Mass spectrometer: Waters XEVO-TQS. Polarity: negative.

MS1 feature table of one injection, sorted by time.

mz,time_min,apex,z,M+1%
234.987,7.78,2.9e7,-,-
234.410,7.78,2.4e7,-,-
234.346,7.78,2.2e7,-,-
231.145,7.78,1.9e7,-,-
133.361,7.78,7.1e6,-,-
310.480,7.78,6.8e6,-,-
234.474,7.82,2.9e7,-,-
278.529,7.82,2.9e7,-,-
235.115,7.82,2.9e7,-,-
235.051,7.82,2.8e7,-,-
232.297,7.82,2.7e7,-,-
230.632,7.82,2.6e7,-,-
230.568,7.82,2.5e7,-,-
230.696,7.82,2.4e7,-,-
231.017,7.82,2.2e7,-,-
230.504,7.82,2.2e7,-,-
230.953,7.82,2.1e7,-,-
278.465,7.82,1.9e7,-,-
230.440,7.82,1.8e7,-,-
232.233,7.82,1.8e7,-,-
236.523,7.82,1.7e7,-,-
235.243,7.82,1.6e7,-,-
236.651,7.82,1.4e7,-,-
236.395,7.82,1.4e7,-,-
278.401,7.82,1.3e7,-,-
230.312,7.82,1.3e7,-,-
236.459,7.82,1.2e7,-,-
234.218,7.82,1.1e7,-,-
159.617,7.82,8.1e6,-,-
224.357,7.82,7.9e6,-,-
330.457,7.85,2.6e7,-,-
230.248,7.85,1.1e7,-,-
181.325,7.85,5.7e6,-,-
236.331,7.88,1.2e7,-,-
237.100,7.88,1.0e7,-,-
237.164,7.88,8.9e6,-,-
213.215,7.88,6.9e6,-,-
146.873,7.88,6.2e6,-,-
230.888,7.92,2.5e7,-,-
233.194,7.92,2.0e7,-,-
